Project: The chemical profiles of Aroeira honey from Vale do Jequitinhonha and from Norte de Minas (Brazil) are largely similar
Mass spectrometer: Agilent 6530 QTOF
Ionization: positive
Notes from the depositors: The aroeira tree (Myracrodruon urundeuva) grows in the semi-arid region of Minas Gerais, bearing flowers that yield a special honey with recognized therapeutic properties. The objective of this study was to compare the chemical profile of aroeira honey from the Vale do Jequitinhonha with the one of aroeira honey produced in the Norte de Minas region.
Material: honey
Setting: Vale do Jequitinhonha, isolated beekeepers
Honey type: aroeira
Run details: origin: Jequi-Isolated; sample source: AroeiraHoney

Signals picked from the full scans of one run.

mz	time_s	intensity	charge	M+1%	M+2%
273.105	696	1.0e3	-	-	-
133.010	696	9.2e2	-	-	-
257.129	696	3.0e3	-	-	-
137.059	696	1.1e3	-	-	-
152.016	696	1.1e3	-	-	-
289.092	696	9.8e2	-	-	-
289.133	696	9.7e2	-	-	-
297.112	697	2.5e3	-	-	-
229.143	697	2.3e3	-	-	-
123.117	697	1.3e3	-	-	-
341.264	697	1.2e3	-	-	-
311.108	697	1.1e3	-	-	-
149.058	697	3.0e3	-	-	-
122.131	697	1.8e3	-	-	-
237.103	697	1.8e3	-	-	-
191.105	697	1.4e3	-	-	-
322.106	697	1.4e3	-	-	-
382.150	697	1.3e3	-	-	-
105.034	697	1.2e3	-	-	-
209.114	697	1.1e3	-	-	-
255.123	698	1.5e3	-	-	-
116.931	698	1.2e3	-	-	-
137.096	698	1.1e3	-	-	-
383.181	698	1.0e3	-	-	-
223.066	698	9.6e2	-	-	-
150.125	698	1.8e3	-	-	-
217.080	698	1.4e3	-	-	-
382.145	698	1.4e3	-	-	-
213.078	698	1.3e3	-	-	-
181.056	698	1.3e3	-	-	-
323.143	698	1.1e3	-	-	-
368.070	698	1.0e3	-	-	-
170.995	698	1.0e3	-	-	-
217.105	699	1.7e3	-	-	-
477.822	699	1.3e3	-	-	-
110.105	699	1.2e3	-	-	-
379.131	699	1.1e3	-	-	-
386.141	699	1.0e3	-	-	-
152.903	699	9.6e2	-	-	-
261.102	699	2.0e3	-	-	-
352.096	699	1.4e3	-	-	-
381.082	699	1.0e3	-	-	-
195.093	700	2.8e3	-	-	-
243.121	700	2.2e3	-	-	-
277.135	700	2.2e3	-	-	-
313.161	700	2.2e3	-	-	-
532.298	700	2.0e3	-	-	-
100.931	700	1.4e3	-	-	-
351.138	700	1.0e3	-	-	-
425.218	700	9.8e2	-	-	-
154.123	700	9.3e2	-	-	-
223.130	700	2.8e3	-	-	-
181.052	700	1.8e3	-	-	-
280.151	700	1.4e3	-	-	-
112.007	700	9.3e2	-	-	-
261.131	701	2.3e3	-	-	-
410.148	701	1.7e3	-	-	-
114.065	701	1.2e3	-	-	-
330.173	701	1.1e3	-	-	-
128.143	701	1.0e3	-	-	-
120.954	701	9.8e2	-	-	-
406.217	701	2.8e3	2	47	-
450.210	701	2.2e3	-	-	-
273.173	701	1.8e3	-	-	-
286.141	701	1.7e3	-	-	-
263.118	701	1.5e3	-	-	-
303.149	701	1.3e3	-	-	-
432.196	701	1.1e3	-	-	-
241.139	701	1.0e3	-	-	-
153.136	701	1.0e3	-	-	-
138.101	701	9.9e2	-	-	-
102.091	701	9.9e2	-	-	-
318.125	702	2.8e3	-	-	-
313.156	702	1.7e3	-	-	-
317.119	702	1.7e3	-	-	-
234.147	702	1.3e3	-	-	-
319.126	702	1.1e3	-	-	-
116.976	702	1.1e3	-	-	-
395.223	702	1.0e3	-	-	-
317.125	702	1.3e3	-	-	-
255.120	702	1.1e3	-	-	-
193.158	702	1.1e3	-	-	-
294.131	703	3.3e3	-	-	-
261.127	703	1.7e3	-	-	-
331.172	703	1.4e3	-	-	-
286.145	703	1.1e3	-	-	-
355.171	703	1.1e3	-	-	-
151.033	703	9.5e2	-	-	-
158.060	703	2.1e3	-	-	-
450.215	703	2.0e3	1	38	-
150.112	703	1.7e3	-	-	-
311.137	703	1.2e3	-	-	-
456.183	703	9.5e2	-	-	-
445.796	704	3.6e3	1	31	-
382.153	704	1.2e3	-	-	-
263.122	704	1.2e3	-	-	-
265.024	704	1.1e3	-	-	-
275.121	704	9.8e2	-	-	-
299.161	704	1.2e3	-	-	-
142.122	705	1.8e3	-	-	-
167.034	705	1.3e3	-	-	-
245.081	705	1.0e3	-	-	-
289.157	705	2.2e3	-	-	-
348.125	705	2.1e3	-	-	-
307.111	705	1.7e3	-	-	-
111.045	705	1.4e3	-	-	-
234.148	705	1.3e3	-	-	-
248.959	705	1.2e3	-	-	-
265.022	705	1.1e3	-	-	-
924.014	705	1.0e3	-	-	-
349.176	705	9.8e2	-	-	-
102.128	706	2.3e3	-	-	-
311.111	706	1.6e3	-	-	-
313.178	706	1.6e3	-	-	-
685.360	706	1.1e3	-	-	-
319.109	706	1.1e3	-	-	-
394.301	706	1.0e3	-	-	-
279.119	706	1.0e3	-	-	-
175.023	706	2.7e3	-	-	-
365.113	706	2.4e3	-	-	-
943.992	706	2.1e3	-	-	-
232.027	706	2.0e3	-	-	-
209.047	706	1.9e3	-	-	-
321.127	706	1.8e3	-	-	-
123.116	706	1.4e3	-	-	-
354.176	706	1.4e3	-	-	-
303.144	706	1.4e3	-	-	-
361.213	706	1.3e3	-	-	-
186.149	706	1.2e3	-	-	-
425.212	706	1.1e3	-	-	-
239.126	706	1.1e3	-	-	-
108.054	706	1.1e3	-	-	-
402.090	706	1.1e3	-	-	-
165.054	706	1.1e3	-	-	-
277.097	706	9.8e2	-	-	-
364.127	706	9.6e2	-	-	-
253.073	706	9.6e2	-	-	-
234.062	707	3.7e3	-	-	-
495.097	707	3.4e3	-	-	-
329.172	707	3.4e3	1	30	-
262.238	707	3.4e3	-	-	-
291.195	707	3.0e3	-	-	-
379.109	707	3.0e3	-	-	-
237.109	707	2.9e3	-	-	-
469.153	707	2.7e3	-	-	-
315.155	707	2.7e3	-	-	-
194.976	707	2.3e3	-	-	-
194.991	707	1.6e3	-	-	-
368.095	707	1.5e3	-	-	-
221.030	707	1.5e3	-	-	-
221.115	707	1.5e3	-	-	-
235.061	707	1.4e3	-	-	-
371.064	707	1.4e3	-	-	-
179.069	707	1.3e3	-	-	-
312.124	707	1.3e3	-	-	-
380.110	707	1.3e3	-	-	-
325.123	707	1.3e3	-	-	-
295.168	707	1.2e3	-	-	-
144.101	707	1.2e3	-	-	-
111.089	707	1.1e3	-	-	-
316.120	707	1.1e3	-	-	-
336.108	707	1.1e3	-	-	-
259.089	707	1.1e3	-	-	-
251.021	707	9.9e2	-	-	-
153.130	707	2.1e3	-	-	-
151.111	707	1.4e3	-	-	-
306.099	707	1.4e3	-	-	-
292.198	707	1.2e3	-	-	-
176.023	707	1.2e3	-	-	-
366.130	707	1.1e3	-	-	-
291.111	707	1.0e3	-	-	-
325.037	707	9.5e2	-	-	-
352.102	708	1.6e3	-	-	-
349.100	708	1.5e3	-	-	-
270.116	708	1.5e3	-	-	-
361.146	708	1.3e3	-	-	-
105.043	708	1.3e3	-	-	-
371.160	708	1.3e3	-	-	-
236.060	708	1.2e3	-	-	-
317.125	708	1.2e3	-	-	-
269.061	708	1.1e3	-	-	-
415.163	708	9.9e2	-	-	-
209.117	709	3.5e3	1	23	-
191.105	709	2.9e3	-	-	-
181.121	709	2.6e3	-	-	-
163.114	709	2.5e3	-	-	-
111.044	709	2.3e3	-	-	-
369.151	709	2.0e3	-	-	-
253.104	709	1.9e3	-	-	-
268.063	709	1.5e3	-	-	-
121.099	709	1.5e3	-	-	-
198.148	709	1.4e3	-	-	-
281.045	709	1.3e3	-	-	-
100.932	709	1.2e3	-	-	-
179.142	709	1.2e3	-	-	-
162.113	709	1.1e3	-	-	-
263.239	709	1.0e3	-	-	-
235.093	709	1.0e3	-	-	-
255.116	709	9.4e2	-	-	-
246.206	709	2.7e3	-	-	-
